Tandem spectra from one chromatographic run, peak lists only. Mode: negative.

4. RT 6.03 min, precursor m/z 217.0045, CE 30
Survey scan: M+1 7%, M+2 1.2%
Product m/z    I
=============================
59.014         1000
174.993        385
217.003        413

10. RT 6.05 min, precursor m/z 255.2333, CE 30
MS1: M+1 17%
Product m/z    I
=============================
66.947         10
97.029         15
129.056        68
154.948        12
158.951        26
172.957        10
200.822        9
234.932        13
255.233        1000

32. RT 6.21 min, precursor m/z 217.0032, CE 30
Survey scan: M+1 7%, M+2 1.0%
Product m/z    I
=============================
59.014         1000
174.993        401
217.003        434

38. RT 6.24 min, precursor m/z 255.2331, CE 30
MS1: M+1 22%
Product m/z    I
=============================
72.966         23
72.970         14
85.920         10
97.028         12
101.028        8
129.056        103
129.167        10
144.939        9
158.951        24
172.958        13
214.160        10
216.923        9
223.135        15
255.233        1000

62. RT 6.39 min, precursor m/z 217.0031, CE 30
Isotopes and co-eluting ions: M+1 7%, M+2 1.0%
Product m/z    I
=============================
59.014         1000
132.982        21
174.993        431
217.003        422

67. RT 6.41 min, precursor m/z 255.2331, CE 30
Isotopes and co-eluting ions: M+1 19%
Product m/z    I
=============================
62.981         11
97.027         11
97.033         14
129.056        114
154.947        17
158.951        21
194.938        10
209.155        10
222.208        12
255.233        1000

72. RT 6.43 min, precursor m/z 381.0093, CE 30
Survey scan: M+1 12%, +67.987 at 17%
Product m/z    I
=============================
59.014         124
67.008         21
97.032         25
118.993        70
153.911        22
174.992        91
216.982        41
217.003        1000

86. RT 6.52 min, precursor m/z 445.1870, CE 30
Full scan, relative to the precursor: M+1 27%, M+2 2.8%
Product m/z    I
=============================
50.987         22
59.014         1000
97.028         39
97.034         28
118.992        51
137.015        22
139.114        24
170.129        22
179.095        25
211.270        26
380.978        56

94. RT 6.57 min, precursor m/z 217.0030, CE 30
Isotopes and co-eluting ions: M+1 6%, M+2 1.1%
Product m/z    I
=============================
59.014         1000
132.982        20
174.992        409
217.003        433

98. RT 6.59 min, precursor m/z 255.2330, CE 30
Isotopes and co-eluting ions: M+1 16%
Product m/z    I
=============================
82.024         9
97.031         18
129.056        102
154.064        12
154.948        13
158.951        10
211.133        9
255.233        1000

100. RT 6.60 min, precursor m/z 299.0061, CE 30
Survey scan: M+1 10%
Product m/z    I
=============================
59.014         363
72.974         42
97.029         20
174.993        165
217.003        1000

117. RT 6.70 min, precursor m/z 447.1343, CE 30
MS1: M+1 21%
Product m/z    I
=============================
59.014         144
60.017         23
61.018         28
78.959         45
97.029         31
149.001        39
170.811        20
201.026        25
210.133        19
306.355        21
447.135        1000

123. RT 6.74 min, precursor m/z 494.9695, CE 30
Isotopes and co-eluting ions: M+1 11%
Product m/z    I
=============================
71.968         342
97.032         502
118.993        1000
149.982        316
168.989        644
295.352        448
314.953        326
335.137        357
365.669        336
410.860        372
430.972        849
482.576        383

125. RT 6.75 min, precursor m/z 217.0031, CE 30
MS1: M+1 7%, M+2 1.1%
Product m/z    I
=============================
59.014         1000
174.993        418
217.003        417

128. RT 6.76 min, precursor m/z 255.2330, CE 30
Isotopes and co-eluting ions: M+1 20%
Product m/z    I
=============================
78.959         10
97.029         15
115.844        9
118.002        9
129.056        153
139.115        9
143.965        8
158.951        26
165.005        11
172.958        18
217.164        9
255.233        1000

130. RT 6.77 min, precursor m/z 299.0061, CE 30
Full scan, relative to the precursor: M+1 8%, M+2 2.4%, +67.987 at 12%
Product m/z    I
=============================
59.014         332
97.032         26
174.993        190
217.003        1000

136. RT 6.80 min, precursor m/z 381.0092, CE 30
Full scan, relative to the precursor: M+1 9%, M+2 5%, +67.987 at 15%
Product m/z    I
=============================
55.028         32
59.014         149
69.975         26
97.027         40
97.032         35
174.993        148
217.003        1000
347.010        34

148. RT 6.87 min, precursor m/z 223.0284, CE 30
Product m/z    I
=============================
59.014         848
97.030         25
141.017        498
163.000        65
195.140        23
206.997        18
223.029        1000

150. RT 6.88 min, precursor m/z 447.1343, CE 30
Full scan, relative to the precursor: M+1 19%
Product m/z    I
=============================
59.014         22
78.959         46
97.026         19
97.032         57
122.050        17
181.033        16
201.026        24
398.716        20
424.863        20
447.134        1000

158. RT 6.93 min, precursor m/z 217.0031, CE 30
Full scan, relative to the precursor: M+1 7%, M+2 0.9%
Product m/z    I
=============================
59.014         1000
174.993        397
217.003        451

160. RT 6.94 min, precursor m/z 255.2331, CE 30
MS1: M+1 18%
Product m/z    I
=============================
97.031         22
101.061        11
109.880        9
129.056        174
154.947        20
172.958        14
255.233        1000

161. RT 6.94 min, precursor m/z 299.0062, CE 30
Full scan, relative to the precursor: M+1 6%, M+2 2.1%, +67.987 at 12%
Product m/z    I
=============================
59.014         384
174.993        173
217.003        1000

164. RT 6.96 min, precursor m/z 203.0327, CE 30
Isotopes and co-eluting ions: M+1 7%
Product m/z    I
=============================
59.014         168
72.980         28
121.030        1000
160.977        29
174.993        52
203.035        27

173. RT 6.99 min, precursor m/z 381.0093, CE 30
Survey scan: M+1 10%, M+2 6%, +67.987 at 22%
Product m/z    I
=============================
59.014         142
174.993        103
217.003        1000
265.758        31
279.313        27
299.008        29

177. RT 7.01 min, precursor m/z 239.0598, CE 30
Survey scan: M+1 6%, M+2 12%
Product m/z    I
=============================
91.022         69
195.139        116
223.029        1000

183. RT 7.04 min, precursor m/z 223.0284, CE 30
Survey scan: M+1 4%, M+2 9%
Product m/z    I
=============================
59.014         754
141.017        443
163.000        48
223.029        1000

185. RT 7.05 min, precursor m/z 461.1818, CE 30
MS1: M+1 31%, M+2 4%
Product m/z    I
=============================
59.014         869
61.039         90
97.028         101
98.085         81
131.054        91
135.045        1000
158.996        83
296.923        181
459.444        91

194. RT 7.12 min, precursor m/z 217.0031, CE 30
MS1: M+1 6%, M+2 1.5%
Product m/z    I
=============================
59.014         1000
174.993        420
217.003        432

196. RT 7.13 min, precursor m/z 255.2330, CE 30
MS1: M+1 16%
Product m/z    I
=============================
72.961         22
97.029         12
101.061        9
103.986        10
106.871        11
129.056        102
154.948        13
157.134        10
172.958        21
255.233        1000

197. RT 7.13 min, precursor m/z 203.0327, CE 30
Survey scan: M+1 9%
Product m/z    I
=============================
59.014         147
121.030        1000
174.993        48

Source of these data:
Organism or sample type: Mus musculus
MS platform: Thermo Q Exactive Plus Orbitrap
Time: 48 hours after transfection
Material: Neuro2A cells
Method: negative ionization, reversed phase lipidomics
Strain: N2A Piezo1 knockout cell line
Sample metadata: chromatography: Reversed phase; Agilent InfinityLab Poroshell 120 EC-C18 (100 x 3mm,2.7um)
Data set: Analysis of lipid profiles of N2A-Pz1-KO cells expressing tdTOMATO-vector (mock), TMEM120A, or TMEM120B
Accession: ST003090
